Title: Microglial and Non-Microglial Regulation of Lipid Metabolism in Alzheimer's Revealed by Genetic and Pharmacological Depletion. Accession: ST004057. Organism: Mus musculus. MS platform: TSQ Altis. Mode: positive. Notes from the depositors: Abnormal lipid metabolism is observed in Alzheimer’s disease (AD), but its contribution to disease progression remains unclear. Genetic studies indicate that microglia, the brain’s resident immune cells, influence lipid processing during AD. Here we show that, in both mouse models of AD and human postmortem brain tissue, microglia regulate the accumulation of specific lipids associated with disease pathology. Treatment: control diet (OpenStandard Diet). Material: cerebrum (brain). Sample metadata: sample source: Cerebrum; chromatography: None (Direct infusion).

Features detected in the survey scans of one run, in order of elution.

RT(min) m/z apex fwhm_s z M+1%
0.95 726.7 1.5e5 245 - -
0.95 671.1 1.2e5 245 - -
0.97 837.7 2.7e5 247 - -
0.97 606.5 2.6e5 41 - -
0.97 878.6 2.5e5 293 - -
0.97 809.4 2.4e5 246 - -
0.97 906.9 2.2e5 252 - -
0.97 990.6 2.0e5 260 - -
0.97 991.3 1.9e5 248 1 97
0.97 846.1 1.7e5 245 - -
0.97 965.6 1.7e5 247 - -
0.97 607.0 1.6e5 247 - -
0.97 925.3 1.1e5 247 - -
0.99 867.8 3.7e5 251 - -
0.99 868.8 3.4e5 244 1 86
0.99 581.2 2.9e5 11 - -
0.99 875.5 2.4e5 254 - -
0.99 939.7 2.4e5 251 - -
0.99 882.4 2.3e5 251 - -
0.99 865.7 2.3e5 253 - -
0.99 931.9 2.2e5 244 - -
0.99 635.6 1.8e5 256 - -
0.99 938.4 1.8e5 247 - -
0.99 894.2 1.7e5 245 - -
0.99 962.0 1.6e5 246 - -
0.99 649.7 1.6e5 246 - -
1.00 916.3 2.5e5 247 - -
1.00 685.1 1.8e5 243 - -
5.10 913.8 1.6e5 3 1 55
5.10 701.7 1.4e5 5 - -
5.10 912.8 1.1e5 6 - -
5.12 804.4 2.3e5 3 1 61
5.13 787.4 1.3e5 6 - -
5.13 785.6 1.2e5 4 - -
5.14 782.6 2.0e5 4 - -
5.16 631.6 6.9e5 3 1 38
5.16 635.3 1.3e5 4 - -
5.16 913.8 1.2e5 4 1 59
5.17 674.2 1.3e5 4 - -
5.17 675.4 1.1e5 3 - -
